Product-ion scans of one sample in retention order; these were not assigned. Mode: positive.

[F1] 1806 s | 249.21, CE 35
Product m/z,Relative
86.34,0.08
101.09,0.04
114.64,0.10
115.27,0.14
117.24,0.12
173.02,1.00
174.91,0.07
189.12,0.09
231.12,0.15

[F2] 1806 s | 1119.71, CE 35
Product m/z,Relative
765.99,0.25
777.28,0.67
877.16,0.09
1028.31,0.14
1075.15,1.00

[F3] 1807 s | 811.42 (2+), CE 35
Product m/z,Relative
666.20,0.14
680.31,0.69
681.53,0.04
722.82,0.14
723.69,0.05
728.10,0.06
736.74,1.00
737.40,0.29
788.55,0.23
793.18,0.04
793.99,0.06
995.50,0.04
1065.48,0.06
1066.55,0.07
1164.44,0.08
1165.56,0.19
1166.56,0.07
1222.54,0.08

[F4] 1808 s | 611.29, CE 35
Product m/z,Relative
195.11,0.15
196.26,0.10
366.22,0.09
367.22,0.10
368.24,0.06
369.26,0.09
370.30,0.09
397.19,0.39
398.25,0.84
399.26,0.95
436.17,0.07
437.13,0.12
438.21,0.15
448.19,0.27
449.20,0.89
450.20,1.00
579.34,0.48
593.21,0.07

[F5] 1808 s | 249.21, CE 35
Product m/z,Relative
86.39,0.08
114.76,0.23
115.39,0.14
116.96,0.14
153.33,0.05
159.19,0.06
173.13,1.00
175.08,0.11
189.20,0.18
203.07,0.06
221.26,0.11
228.97,0.06
230.10,0.05
231.07,0.23
239.71,0.10

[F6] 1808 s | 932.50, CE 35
Product m/z,Relative
371.42,0.15
533.65,0.35
575.08,0.19
586.27,0.39
592.81,0.18
624.04,0.18
739.18,0.48
760.45,0.23
763.36,0.33
770.16,0.35
790.16,0.26
837.03,1.00
860.22,0.40
861.31,0.41
863.47,0.24
865.25,0.47
899.11,0.75
918.32,0.14

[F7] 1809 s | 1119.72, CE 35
Product m/z,Relative
542.73,1.00

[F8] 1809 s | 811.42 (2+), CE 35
Product m/z,Relative
666.23,0.14
679.75,0.15
680.40,0.45
681.08,0.16
722.98,0.16
728.41,0.05
736.82,1.00
737.54,0.24
788.49,0.20
793.21,0.08
794.02,0.09
995.46,0.05
1066.37,0.08
1164.46,0.09
1165.55,0.21
1166.54,0.05
1221.50,0.05
1222.54,0.08

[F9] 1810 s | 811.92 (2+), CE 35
Product m/z,Relative
666.15,0.06
666.96,0.12
679.97,0.12
680.70,0.48
681.43,0.08
722.73,0.06
723.38,0.10
728.22,0.06
736.68,0.37
737.45,1.00
788.77,0.20
794.09,0.11
1067.40,0.05
1164.46,0.06
1165.52,0.12
1166.51,0.14
1222.66,0.06
1223.55,0.08

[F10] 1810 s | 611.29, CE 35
Product m/z,Relative
195.16,0.13
196.16,0.06
236.20,0.07
366.20,0.08
367.23,0.10
369.22,0.07
370.18,0.09
397.23,0.39
398.22,0.75
399.27,0.79
436.14,0.08
437.07,0.12
438.24,0.11
448.17,0.22
449.17,0.68
450.14,1.00
578.14,0.09
579.25,0.39

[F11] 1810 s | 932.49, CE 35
Product m/z,Relative
268.20,0.11
434.39,0.23
565.06,0.26
699.85,0.28
758.67,0.32
766.59,0.73
828.01,0.71
837.12,0.53
857.34,0.13
860.31,0.36
873.21,0.12
889.41,0.70
890.46,0.18
894.32,0.23
898.69,1.00
899.57,0.21
900.50,0.19
912.04,0.11

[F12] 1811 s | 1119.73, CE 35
Product m/z,Relative
936.28,0.53
957.25,0.30
1021.65,0.73
1076.66,0.79
1082.99,1.00
1101.45,0.56

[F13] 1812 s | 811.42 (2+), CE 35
Product m/z,Relative
666.21,0.14
680.17,0.45
680.91,0.16
722.75,0.13
723.49,0.05
736.90,1.00
788.54,0.18
793.65,0.10
995.44,0.04
1065.50,0.04
1066.46,0.06
1164.49,0.06
1165.51,0.14
1166.53,0.05
1222.51,0.06

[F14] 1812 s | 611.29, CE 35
Product m/z,Relative
195.09,0.17
196.12,0.05
365.22,0.06
366.23,0.10
367.33,0.14
370.23,0.07
397.22,0.40
398.23,0.67
399.23,0.75
436.34,0.06
437.18,0.10
438.16,0.16
448.11,0.20
449.20,0.67
450.14,1.00
578.37,0.07
579.26,0.37
593.36,0.07

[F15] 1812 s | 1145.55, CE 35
Product m/z,Relative
1087.72,1.00
1090.35,0.21
1127.58,0.27

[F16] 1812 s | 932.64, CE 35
Product m/z,Relative
314.02,0.32
471.01,0.30
674.43,0.61
704.98,0.56
715.00,0.55
743.11,0.40
760.52,0.61
776.51,0.39
798.52,0.41
800.26,0.40
803.06,0.39
876.03,0.35
879.82,0.64
897.01,0.78
898.33,1.00
899.36,0.65
909.01,0.53
912.44,0.40

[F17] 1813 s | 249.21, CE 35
Product m/z,Relative
85.80,0.05
86.43,0.16
101.13,0.05
114.71,0.17
115.33,0.17
117.22,0.05
158.98,0.04
173.04,1.00
174.32,0.05
175.12,0.10
183.50,0.05
189.25,0.05
191.22,0.08
202.82,0.15
231.14,0.20
234.25,0.06
237.07,0.05

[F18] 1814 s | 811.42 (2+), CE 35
Product m/z,Relative
666.22,0.14
679.81,0.11
680.45,0.68
681.35,0.06
722.99,0.21
727.82,0.05
736.71,1.00
737.48,0.36
788.49,0.26
793.64,0.10
794.55,0.07
1065.48,0.08
1066.38,0.11
1164.51,0.09
1165.57,0.21
1166.58,0.05
1222.56,0.09
1223.51,0.05

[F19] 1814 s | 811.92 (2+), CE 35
Product m/z,Relative
666.69,0.15
679.92,0.17
680.72,0.57
681.44,0.12
723.44,0.16
728.49,0.07
736.80,0.49
737.51,1.00
788.89,0.21
789.49,0.09
794.10,0.16
1066.54,0.07
1067.58,0.05
1164.50,0.07
1165.56,0.11
1166.54,0.19
1167.69,0.05
1223.51,0.07

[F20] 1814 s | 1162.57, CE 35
Product m/z,Relative
1000.05,0.44
1011.18,1.00

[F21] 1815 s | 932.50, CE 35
Product m/z,Relative
470.85,0.17
721.32,0.13
729.48,0.10
735.58,0.12
738.38,0.16
766.19,0.09
844.55,0.25
860.52,0.14
861.28,0.34
871.82,0.09
889.48,0.16
894.38,0.16
898.67,1.00
899.86,0.12
903.22,0.10
906.20,0.11
917.77,0.10
919.63,0.15

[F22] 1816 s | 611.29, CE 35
Product m/z,Relative
195.17,0.14
196.12,0.11
236.16,0.08
237.14,0.09
366.24,0.12
367.30,0.09
369.28,0.10
397.21,0.40
398.24,0.72
399.20,0.74
437.13,0.11
438.26,0.12
448.23,0.23
449.23,1.00
450.26,0.99
578.42,0.08
579.34,0.45
593.28,0.10

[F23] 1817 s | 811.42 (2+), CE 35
Product m/z,Relative
666.46,0.11
680.19,0.42
680.90,0.13
722.72,0.08
723.51,0.05
736.92,1.00
788.24,0.12
788.89,0.06
793.50,0.07
1066.48,0.05
1164.49,0.08
1165.55,0.14
1222.56,0.05

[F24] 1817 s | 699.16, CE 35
Product m/z,Relative
260.21,0.09
314.17,0.05
331.08,0.06
332.19,0.05
347.11,1.00
353.03,0.10

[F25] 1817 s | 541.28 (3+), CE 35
Product m/z,Relative
491.30,0.14
497.81,0.05
509.69,0.08
525.58,0.06
679.95,0.05
736.50,1.00

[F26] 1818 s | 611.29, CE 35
Product m/z,Relative
195.11,0.16
196.18,0.11
366.18,0.09
367.22,0.10
368.23,0.08
369.23,0.10
370.20,0.09
397.25,0.42
398.22,0.70
399.20,0.97
436.21,0.09
437.23,0.09
438.22,0.17
448.13,0.24
449.16,0.86
450.16,1.00
578.24,0.09
579.27,0.46

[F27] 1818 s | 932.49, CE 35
Product m/z,Relative
536.97,0.13
560.16,0.22
714.43,0.28
727.85,0.24
738.57,0.20
799.44,0.29
821.95,0.13
824.18,0.28
827.92,0.51
854.47,0.27
861.35,0.30
866.74,0.18
890.90,0.23
893.11,0.50
894.55,0.35
897.17,0.22
898.36,0.35
899.13,1.00

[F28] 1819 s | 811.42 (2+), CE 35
Product m/z,Relative
666.36,0.20
680.18,0.49
681.02,0.15
722.91,0.16
728.48,0.04
736.44,0.30
737.07,1.00
737.91,0.07
788.32,0.19
789.07,0.06
793.64,0.11
995.52,0.05
1065.53,0.05
1066.60,0.05
1164.58,0.08
1165.51,0.20
1166.58,0.08
1222.51,0.12

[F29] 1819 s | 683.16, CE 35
Product m/z,Relative
323.04,0.06
361.14,1.00

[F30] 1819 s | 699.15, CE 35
Product m/z,Relative
260.10,0.10
314.19,0.05
331.09,0.07
332.04,0.04
347.08,1.00
353.11,0.09

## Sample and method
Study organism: Spinacia oleracea
Instrument: LTQ-FT (Thermo Fisher Scientific)
Sample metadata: organism: Spinacia oleracea; cultivar: Nihon; tissue: leaf
Dataset: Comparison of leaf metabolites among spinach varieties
